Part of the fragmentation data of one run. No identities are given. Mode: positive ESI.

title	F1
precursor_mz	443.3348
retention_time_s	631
m/z | abundance (%)
197.043 | 45
207.058 | 46
256.827 | 23
280.075 | 40
300.986 | 28
301.114 | 29
332.821 | 44
340.105 | 34
352.056 | 47
443.334 | 100
$$$$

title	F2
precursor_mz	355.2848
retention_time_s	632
m/z | abundance (%)
101.062 | 63
131.010 | 37
177.039 | 52
183.851 | 47
220.134 | 37
232.960 | 17
244.242 | 56
285.013 | 44
285.175 | 43
287.826 | 29
303.180 | 44
306.004 | 19
353.331 | 6
355.287 | 100
$$$$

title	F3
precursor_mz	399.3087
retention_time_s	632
m/z | abundance (%)
113.971 | 27
239.039 | 19
268.872 | 4
296.275 | 24
382.301 | 19
396.327 | 26
399.305 | 100
$$$$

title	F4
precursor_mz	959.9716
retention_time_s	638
m/z | abundance (%)
158.964 | 100
197.077 | 49
218.913 | 34
220.938 | 32
226.948 | 39
227.951 | 36
242.935 | 43
266.897 | 36
268.040 | 31
270.981 | 35
294.936 | 35
298.973 | 38
371.152 | 36
405.705 | 36
439.853 | 34
447.336 | 35
454.788 | 42
483.745 | 36
498.867 | 43
552.706 | 40
618.718 | 33
865.312 | 39
$$$$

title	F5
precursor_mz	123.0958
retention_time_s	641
m/z | abundance (%)
106.068 | 24
107.071 | 100
108.074 | 36
$$$$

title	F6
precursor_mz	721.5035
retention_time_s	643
m/z | abundance (%)
220.090 | 45
226.953 | 100
288.914 | 35
294.923 | 50
322.171 | 44
380.952 | 42
422.292 | 37
423.803 | 47
425.821 | 55
431.776 | 29
440.079 | 26
466.226 | 36
495.167 | 24
621.801 | 18
650.712 | 31
661.525 | 41
718.637 | 33
719.465 | 31
$$$$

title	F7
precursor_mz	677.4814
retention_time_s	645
m/z | abundance (%)
128.956 | 12
129.989 | 12
158.969 | 25
184.877 | 13
187.038 | 17
203.190 | 18
226.954 | 13
228.907 | 14
288.968 | 14
302.895 | 13
309.100 | 12
309.926 | 13
371.156 | 13
375.201 | 13
386.840 | 14
424.163 | 14
427.774 | 18
476.883 | 13
505.853 | 16
512.833 | 13
619.827 | 17
677.489 | 100
$$$$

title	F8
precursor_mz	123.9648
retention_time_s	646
m/z | abundance (%)
107.075 | 100
108.076 | 47
122.096 | 42
$$$$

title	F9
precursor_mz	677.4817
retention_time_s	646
m/z | abundance (%)
168.022 | 70
170.088 | 87
226.949 | 68
288.934 | 77
298.251 | 98
304.998 | 87
313.189 | 72
328.944 | 83
382.826 | 70
420.200 | 85
446.923 | 72
459.733 | 70
463.282 | 72
475.007 | 98
476.796 | 77
523.825 | 81
527.480 | 89
581.141 | 83
599.824 | 83
607.084 | 100
611.702 | 96
667.933 | 70
$$$$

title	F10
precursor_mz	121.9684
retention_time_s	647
m/z | abundance (%)
106.056 | 43
106.917 | 27
107.005 | 19
107.073 | 100
108.070 | 47
$$$$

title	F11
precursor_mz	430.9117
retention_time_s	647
m/z | abundance (%)
158.964 | 100
158.991 | 17
160.962 | 42
184.888 | 58
201.019 | 41
203.107 | 51
215.014 | 38
226.949 | 37
229.007 | 36
323.122 | 25
330.161 | 5
357.845 | 38
367.079 | 55
398.195 | 35
411.309 | 42
$$$$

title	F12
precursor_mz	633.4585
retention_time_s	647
m/z | abundance (%)
134.025 | 9
158.961 | 13
200.955 | 8
203.073 | 4
226.873 | 6
226.941 | 8
284.916 | 6
292.984 | 10
295.699 | 6
305.224 | 5
344.205 | 9
372.157 | 10
395.824 | 10
433.809 | 6
446.679 | 6
459.276 | 6
470.778 | 6
480.981 | 10
588.095 | 6
599.390 | 11
623.241 | 4
633.461 | 100
$$$$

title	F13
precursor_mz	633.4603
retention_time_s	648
m/z | abundance (%)
111.047 | 10
158.971 | 12
194.992 | 11
216.918 | 12
217.825 | 10
226.945 | 13
275.871 | 9
286.234 | 10
288.917 | 8
312.879 | 11
318.946 | 8
352.313 | 10
366.127 | 10
371.175 | 9
395.487 | 10
424.872 | 11
433.224 | 11
499.867 | 10
573.328 | 10
627.486 | 10
631.841 | 11
633.453 | 100
$$$$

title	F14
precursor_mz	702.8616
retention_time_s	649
m/z | abundance (%)
158.966 | 30
167.103 | 28
183.007 | 20
184.889 | 48
226.950 | 100
263.152 | 23
301.933 | 27
307.195 | 34
324.884 | 15
334.159 | 24
359.877 | 29
374.310 | 14
400.912 | 20
422.148 | 22
434.754 | 20
494.794 | 19
563.983 | 26
592.786 | 18
602.776 | 15
633.440 | 40
643.173 | 27
675.401 | 22
$$$$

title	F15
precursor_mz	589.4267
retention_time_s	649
m/z | abundance (%)
146.997 | 14
148.997 | 8
182.896 | 14
257.117 | 12
271.902 | 13
314.836 | 12
320.858 | 13
320.954 | 15
329.829 | 14
360.924 | 13
380.978 | 10
385.177 | 12
427.358 | 15
497.822 | 14
554.307 | 12
556.061 | 15
556.126 | 7
565.681 | 15
582.197 | 8
587.415 | 13
587.534 | 28
589.423 | 100
$$$$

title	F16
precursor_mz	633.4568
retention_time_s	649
m/z | abundance (%)
158.966 | 34
192.886 | 26
226.825 | 72
226.955 | 100
227.963 | 44
295.182 | 41
298.361 | 27
302.149 | 42
304.956 | 27
319.817 | 36
362.844 | 38
366.854 | 50
382.791 | 35
436.936 | 48
448.924 | 25
471.911 | 33
519.316 | 41
527.352 | 44
588.370 | 52
596.796 | 31
629.322 | 45
633.457 | 95
$$$$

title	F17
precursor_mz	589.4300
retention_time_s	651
m/z | abundance (%)
126.062 | 1
173.954 | 13
184.910 | 9
246.872 | 10
314.858 | 13
315.855 | 10
317.913 | 14
357.842 | 11
386.190 | 9
399.333 | 11
411.257 | 13
480.192 | 16
547.194 | 4
549.534 | 5
555.850 | 10
587.351 | 13
587.554 | 11
589.427 | 100
$$$$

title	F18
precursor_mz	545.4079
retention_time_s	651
m/z | abundance (%)
109.107 | 25
128.954 | 19
168.968 | 17
242.820 | 15
258.111 | 26
298.062 | 29
300.952 | 12
322.011 | 21
356.154 | 5
369.310 | 15
402.199 | 3
406.969 | 10
455.047 | 11
468.196 | 18
495.853 | 8
501.297 | 15
530.800 | 14
537.387 | 24
543.606 | 15
545.403 | 100
$$$$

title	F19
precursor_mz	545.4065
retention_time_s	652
m/z | abundance (%)
136.914 | 8
141.055 | 1
184.899 | 8
192.041 | 5
192.127 | 2
213.110 | 9
220.220 | 1
228.965 | 6
275.884 | 3
357.093 | 10
374.003 | 8
404.016 | 5
413.706 | 9
422.992 | 7
471.172 | 8
485.291 | 7
510.177 | 4
511.766 | 8
525.919 | 5
533.449 | 3
545.401 | 100
$$$$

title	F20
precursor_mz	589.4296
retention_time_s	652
m/z | abundance (%)
133.064 | 22
183.090 | 4
184.894 | 13
287.057 | 15
318.957 | 19
320.854 | 15
352.800 | 9
366.882 | 14
385.174 | 12
405.181 | 12
457.198 | 12
553.273 | 4
561.689 | 15
564.012 | 23
583.621 | 9
587.454 | 16
587.565 | 17
589.425 | 100
$$$$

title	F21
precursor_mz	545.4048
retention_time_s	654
m/z | abundance (%)
140.953 | 8
171.076 | 12
184.891 | 11
185.080 | 13
196.125 | 8
199.139 | 13
206.989 | 11
217.978 | 9
237.076 | 10
251.862 | 9
252.881 | 10
258.821 | 8
297.818 | 7
380.815 | 8
407.113 | 8
466.345 | 10
484.997 | 11
491.568 | 8
525.257 | 8
541.130 | 11
543.624 | 7
545.400 | 100
$$$$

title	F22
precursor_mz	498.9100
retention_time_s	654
m/z | abundance (%)
158.965 | 67
190.849 | 62
226.861 | 90
226.954 | 52
232.839 | 42
250.166 | 85
267.161 | 100
269.247 | 98
283.295 | 38
307.816 | 92
367.202 | 58
368.885 | 52
391.839 | 21
413.333 | 40
442.014 | 50
444.154 | 92
451.259 | 33
458.091 | 62
$$$$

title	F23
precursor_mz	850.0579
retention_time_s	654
m/z | abundance (%)
226.936 | 23
226.961 | 29
235.250 | 26
288.934 | 34
306.972 | 25
330.950 | 39
357.232 | 24
359.919 | 29
362.931 | 33
389.726 | 26
419.980 | 34
439.845 | 29
456.836 | 28
499.156 | 41
512.697 | 23
563.780 | 23
611.614 | 26
747.378 | 29
770.947 | 26
808.006 | 100
808.966 | 26
809.005 | 25
$$$$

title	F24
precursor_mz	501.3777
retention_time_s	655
m/z | abundance (%)
158.971 | 10
162.938 | 8
184.885 | 8
198.039 | 9
214.236 | 5
215.096 | 11
224.971 | 9
252.966 | 1
299.014 | 9
341.729 | 8
345.766 | 6
374.260 | 11
390.025 | 6
400.311 | 7
409.039 | 11
436.221 | 9
437.248 | 10
480.371 | 9
496.012 | 9
501.371 | 100
$$$$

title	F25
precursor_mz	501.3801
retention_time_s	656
m/z | abundance (%)
158.959 | 10
184.894 | 11
185.886 | 9
186.926 | 12
210.982 | 6
226.963 | 7
301.823 | 4
302.051 | 4
309.824 | 12
322.296 | 11
352.796 | 12
362.814 | 10
379.077 | 10
379.151 | 9
409.744 | 10
433.196 | 20
442.131 | 9
459.874 | 13
483.228 | 6
491.206 | 7
495.423 | 8
501.379 | 100
$$$$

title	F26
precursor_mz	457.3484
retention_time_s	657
m/z | abundance (%)
116.061 | 15
124.896 | 8
158.974 | 11
184.780 | 10
191.870 | 8
202.102 | 1
227.182 | 11
273.325 | 6
314.321 | 9
344.874 | 13
388.258 | 6
391.311 | 14
391.748 | 6
408.830 | 9
433.183 | 8
454.431 | 9
457.349 | 100
$$$$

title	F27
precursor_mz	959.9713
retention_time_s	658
m/z | abundance (%)
129.987 | 38
158.967 | 53
200.952 | 46
226.948 | 49
239.950 | 40
257.111 | 38
288.928 | 100
336.824 | 53
366.100 | 43
457.074 | 54
503.800 | 44
512.189 | 37
546.803 | 42
640.794 | 40
673.893 | 44
693.953 | 43
702.868 | 37
707.276 | 38
774.560 | 37
781.789 | 41
785.728 | 68
875.729 | 55
$$$$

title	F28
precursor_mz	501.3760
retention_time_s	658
m/z | abundance (%)
116.967 | 50
133.049 | 5
160.836 | 17
184.886 | 85
209.113 | 40
341.766 | 47
355.842 | 18
362.935 | 34
399.806 | 37
433.188 | 35
434.776 | 14
447.820 | 10
458.330 | 22
489.368 | 25
496.922 | 52
496.953 | 24
501.376 | 100
$$$$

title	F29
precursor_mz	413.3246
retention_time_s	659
m/z | abundance (%)
239.944 | 4
267.779 | 15
279.084 | 27
311.301 | 26
366.405 | 24
411.305 | 27
413.319 | 100
$$$$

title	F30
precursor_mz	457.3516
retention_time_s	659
m/z | abundance (%)
105.056 | 11
173.028 | 8
184.880 | 7
252.871 | 8
280.979 | 10
299.059 | 6
329.316 | 7
334.818 | 8
348.034 | 3
348.183 | 6
348.818 | 3
369.107 | 6
371.919 | 5
415.169 | 6
449.865 | 7
455.255 | 8
457.349 | 100
$$$$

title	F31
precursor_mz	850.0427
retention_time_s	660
m/z | abundance (%)
144.006 | 46
158.964 | 40
185.885 | 41
191.005 | 59
225.123 | 40
226.948 | 73
245.276 | 59
262.913 | 40
265.968 | 63
348.681 | 47
372.979 | 61
411.935 | 49
442.851 | 42
451.813 | 53
473.257 | 47
563.983 | 42
564.735 | 39
627.003 | 43
700.901 | 40
780.548 | 39
807.857 | 49
808.014 | 100
$$$$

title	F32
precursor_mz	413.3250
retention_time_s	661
m/z | abundance (%)
141.957 | 30
173.052 | 54
180.792 | 84
184.891 | 78
217.273 | 60
219.051 | 62
276.327 | 10
292.082 | 80
292.116 | 40
322.768 | 52
324.225 | 54
360.316 | 44
371.332 | 20
383.831 | 100
400.490 | 10
410.929 | 26
$$$$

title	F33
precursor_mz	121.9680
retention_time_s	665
m/z | abundance (%)
106.066 | 36
107.076 | 100
116.020 | 26
$$$$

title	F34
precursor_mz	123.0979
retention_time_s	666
m/z | abundance (%)
106.069 | 64
107.072 | 100
108.064 | 32
108.081 | 39
$$$$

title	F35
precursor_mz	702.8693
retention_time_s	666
m/z | abundance (%)
158.959 | 50
158.973 | 42
218.910 | 40
226.956 | 100
282.318 | 34
292.167 | 32
293.131 | 36
342.001 | 31
357.123 | 32
362.927 | 33
387.184 | 35
389.294 | 29
399.742 | 27
428.799 | 37
430.908 | 30
570.720 | 16
584.881 | 48
596.451 | 23
637.191 | 40
670.936 | 38
700.016 | 46
700.427 | 33
$$$$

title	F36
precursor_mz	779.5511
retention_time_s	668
m/z | abundance (%)
128.952 | 98
129.987 | 82
158.956 | 76
184.891 | 67
200.946 | 69
202.073 | 93
210.018 | 89
226.953 | 100
261.215 | 82
272.924 | 80
306.902 | 73
322.886 | 67
369.199 | 76
385.182 | 89
388.854 | 87
430.906 | 69
506.757 | 100
510.775 | 71
521.150 | 87
559.813 | 73
566.747 | 71
572.128 | 87
$$$$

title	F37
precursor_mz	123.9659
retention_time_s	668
m/z | abundance (%)
106.067 | 100
107.065 | 46
108.072 | 42
$$$$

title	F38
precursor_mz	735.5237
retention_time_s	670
m/z | abundance (%)
106.954 | 30
158.969 | 56
216.930 | 25
217.080 | 26
226.950 | 54
252.881 | 27
288.938 | 26
294.202 | 40
309.901 | 28
326.789 | 30
362.924 | 28
371.156 | 32
375.201 | 31
383.048 | 24
383.212 | 28
410.869 | 28
424.881 | 28
511.801 | 33
550.799 | 23
564.565 | 26
626.351 | 31
735.518 | 100
$$$$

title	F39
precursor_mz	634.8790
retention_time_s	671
m/z | abundance (%)
158.964 | 100
163.065 | 51
186.883 | 35
191.983 | 52
226.952 | 67
293.875 | 36
311.290 | 50
320.929 | 46
325.276 | 49
371.152 | 38
399.193 | 37
420.894 | 24
429.055 | 10
432.753 | 23
434.884 | 19
462.653 | 22
464.272 | 31
487.253 | 12
499.218 | 20
506.789 | 36
523.197 | 32
$$$$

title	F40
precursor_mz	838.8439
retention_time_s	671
m/z | abundance (%)
158.960 | 66
226.959 | 100
242.922 | 33
281.056 | 33
288.836 | 33
294.937 | 29
362.925 | 40
368.763 | 32
376.768 | 34
430.929 | 36
431.917 | 40
434.709 | 32
488.801 | 36
529.801 | 35
558.114 | 49
567.932 | 31
584.150 | 31
635.861 | 34
656.649 | 31
764.914 | 34
793.003 | 29
808.010 | 41
$$$$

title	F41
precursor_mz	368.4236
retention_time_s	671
m/z | abundance (%)
138.130 | 29
186.119 | 34
252.909 | 37
309.194 | 28
321.261 | 9
324.161 | 31
324.308 | 32
326.163 | 34
326.332 | 34
339.188 | 17
366.188 | 38
368.421 | 100
$$$$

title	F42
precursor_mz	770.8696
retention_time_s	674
m/z | abundance (%)
123.050 | 37
155.066 | 29
156.054 | 30
158.962 | 76
216.930 | 31
220.917 | 31
226.950 | 100
227.948 | 29
239.969 | 39
252.858 | 34
294.930 | 27
346.781 | 40
362.924 | 34
366.889 | 45
424.832 | 22
430.904 | 23
499.912 | 29
503.237 | 20
559.116 | 18
566.875 | 23
604.841 | 24
762.636 | 29
$$$$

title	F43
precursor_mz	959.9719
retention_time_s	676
m/z | abundance (%)
158.966 | 53
159.831 | 33
226.955 | 100
242.919 | 34
266.963 | 37
320.858 | 42
330.929 | 36
362.913 | 37
414.286 | 30
472.842 | 30
488.845 | 32
528.318 | 33
548.326 | 34
576.775 | 34
578.334 | 38
592.826 | 33
596.787 | 30
616.053 | 31
639.062 | 45
660.793 | 33
737.163 | 31
796.690 | 32
$$$$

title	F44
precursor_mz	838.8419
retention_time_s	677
m/z | abundance (%)
98.002 | 47
158.963 | 49
174.935 | 60
175.024 | 25
179.148 | 42
226.951 | 100
236.887 | 42
240.864 | 41
270.981 | 33
284.914 | 32
294.944 | 32
320.980 | 25
362.923 | 56
388.851 | 23
404.925 | 36
430.918 | 58
466.879 | 26
540.849 | 53
562.784 | 28
629.593 | 23
669.339 | 30
699.222 | 29
$$$$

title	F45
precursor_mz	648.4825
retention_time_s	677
m/z | abundance (%)
158.962 | 100
184.018 | 83
200.949 | 43
226.946 | 81
382.827 | 28
393.299 | 72
441.437 | 81
475.351 | 81
489.356 | 42
548.056 | 55
551.799 | 51
562.369 | 96
591.044 | 59
636.750 | 49
640.316 | 30
648.474 | 51
$$$$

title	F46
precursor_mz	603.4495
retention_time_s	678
m/z | abundance (%)
164.989 | 17
179.002 | 15
181.009 | 13
184.078 | 19
184.962 | 15
194.988 | 28
196.974 | 15
197.030 | 18
198.012 | 16
198.996 | 17
213.001 | 19
214.984 | 19
216.924 | 14
228.997 | 15
267.093 | 13
267.920 | 22
297.091 | 14
301.139 | 13
355.084 | 16
601.484 | 14
601.531 | 19
603.444 | 100
$$$$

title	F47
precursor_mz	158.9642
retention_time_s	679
m/z | abundance (%)
115.059 | 64
131.065 | 61
145.077 | 100
146.086 | 80
$$$$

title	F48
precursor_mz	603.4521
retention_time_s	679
m/z | abundance (%)
129.989 | 46
132.067 | 38
139.074 | 32
164.993 | 40
178.956 | 53
180.975 | 100
192.983 | 40
196.985 | 54
197.027 | 52
212.987 | 44
216.980 | 35
226.955 | 36
230.984 | 40
267.080 | 46
347.794 | 43
358.147 | 53
399.134 | 34
456.360 | 49
468.868 | 33
475.490 | 37
532.361 | 51
601.494 | 45
$$$$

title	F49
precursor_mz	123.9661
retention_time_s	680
m/z | abundance (%)
106.064 | 55
107.072 | 100
$$$$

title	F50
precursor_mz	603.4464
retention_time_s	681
m/z | abundance (%)
103.982 | 35
129.989 | 34
131.829 | 34
158.967 | 38
176.187 | 69
180.985 | 44
194.989 | 34
195.995 | 48
197.012 | 34
213.010 | 41
251.064 | 41
252.868 | 41
267.086 | 46
282.101 | 34
283.085 | 35
333.821 | 41
447.117 | 36
529.101 | 44
598.164 | 68
599.391 | 44
601.472 | 52
603.438 | 100
$$$$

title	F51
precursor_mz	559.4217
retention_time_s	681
m/z | abundance (%)
140.015 | 25
158.964 | 11
167.075 | 24
184.891 | 17
218.919 | 15
226.955 | 16
230.748 | 9
288.918 | 18
316.138 | 15
357.131 | 14
357.161 | 23
365.142 | 11
376.652 | 14
379.062 | 17
457.292 | 22
495.220 | 15
500.264 | 15
514.358 | 14
529.751 | 12
556.574 | 15
556.766 | 13
559.415 | 100
$$$$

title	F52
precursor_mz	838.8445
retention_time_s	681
m/z | abundance (%)
128.950 | 26
174.122 | 23
226.953 | 100
227.957 | 22
254.155 | 23
259.924 | 36
265.962 | 37
318.872 | 26
362.925 | 18
430.913 | 40
433.130 | 24
439.224 | 32
455.803 | 21
478.354 | 23
523.712 | 21
583.977 | 32
588.560 | 19
644.593 | 26
672.737 | 24
692.753 | 30
807.994 | 34
835.999 | 19
$$$$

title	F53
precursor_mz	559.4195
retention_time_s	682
m/z | abundance (%)
207.029 | 23
224.011 | 12
239.005 | 14
252.874 | 14
261.128 | 14
271.148 | 15
288.032 | 26
308.306 | 28
388.231 | 13
452.319 | 2
525.321 | 24
543.123 | 19
556.292 | 15
557.358 | 17
559.420 | 100
$$$$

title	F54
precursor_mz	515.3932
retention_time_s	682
m/z | abundance (%)
107.965 | 69
109.105 | 62
128.957 | 83
215.175 | 75
219.034 | 40
225.159 | 56
244.837 | 100
252.874 | 65
306.042 | 58
314.845 | 44
335.868 | 75
385.170 | 48
393.188 | 58
402.014 | 71
408.477 | 38
502.675 | 10
$$$$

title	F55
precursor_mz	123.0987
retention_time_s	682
m/z | abundance (%)
103.956 | 64
106.067 | 57
107.080 | 100
$$$$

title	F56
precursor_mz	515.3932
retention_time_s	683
m/z | abundance (%)
129.986 | 12
140.892 | 12
176.071 | 11
176.927 | 12
177.916 | 16
184.875 | 11
192.086 | 10
200.861 | 11
217.945 | 14
260.884 | 11
267.167 | 11
268.874 | 16
275.779 | 14
303.138 | 11
314.819 | 9
357.906 | 12
375.216 | 10
455.280 | 14
481.292 | 16
483.342 | 12
495.290 | 13
515.391 | 100
$$$$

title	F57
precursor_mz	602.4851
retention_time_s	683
m/z | abundance (%)
164.983 | 59
165.978 | 34
166.972 | 43
176.996 | 36
178.996 | 53
179.993 | 36
184.888 | 37
194.997 | 100
196.975 | 39
198.987 | 38
212.967 | 41
213.006 | 36
216.933 | 39
226.939 | 38
247.094 | 47
249.078 | 38
268.095 | 46
281.122 | 49
352.837 | 38
359.852 | 57
364.928 | 43
375.004 | 44
$$$$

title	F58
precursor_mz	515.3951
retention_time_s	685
m/z | abundance (%)
106.950 | 21
141.121 | 20
151.072 | 20
166.939 | 12
167.984 | 14
169.000 | 21
169.111 | 11
195.950 | 21
218.872 | 15
281.056 | 19
293.834 | 17
301.132 | 28
316.318 | 16
331.255 | 19
332.818 | 27
381.815 | 28
395.017 | 16
403.200 | 13
414.103 | 24
466.884 | 12
513.388 | 21
515.394 | 100
$$$$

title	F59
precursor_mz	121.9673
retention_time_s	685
m/z | abundance (%)
96.804 | 22
106.065 | 30
107.073 | 100
108.783 | 18
116.690 | 9
$$$$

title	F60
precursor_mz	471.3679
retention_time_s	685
m/z | abundance (%)
116.054 | 73
138.898 | 83
166.967 | 71
195.944 | 100
200.853 | 62
202.937 | 27
202.969 | 33
221.978 | 42
274.017 | 42
289.791 | 81
324.104 | 62
358.023 | 87
373.020 | 10
416.310 | 33
432.265 | 44
455.251 | 71
465.513 | 35
467.964 | 31
$$$$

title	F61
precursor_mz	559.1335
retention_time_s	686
m/z | abundance (%)
132.970 | 35
176.079 | 29
182.964 | 26
201.073 | 16
224.056 | 30
236.850 | 31
283.256 | 29
288.935 | 21
290.853 | 36
295.142 | 33
300.124 | 29
301.216 | 54
302.210 | 40
374.227 | 36
402.258 | 26
437.794 | 21
508.785 | 4
556.625 | 28
557.443 | 16
559.129 | 100
$$$$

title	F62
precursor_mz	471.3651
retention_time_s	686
m/z | abundance (%)
163.910 | 11
228.231 | 11
267.106 | 12
303.218 | 11
303.971 | 7
367.225 | 12
413.869 | 10
436.205 | 1
457.347 | 9
471.365 | 100
$$$$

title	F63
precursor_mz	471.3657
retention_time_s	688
m/z | abundance (%)
171.985 | 29
184.880 | 22
184.956 | 15
223.094 | 18
267.106 | 17
292.910 | 16
324.867 | 14
371.156 | 12
374.858 | 12
400.216 | 2
428.371 | 16
451.234 | 13
471.367 | 100
$$$$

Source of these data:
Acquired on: impact
Sample: run type: blank
Dataset: Psychotria Plant Extracts
Keywords: Psychotria, Plant
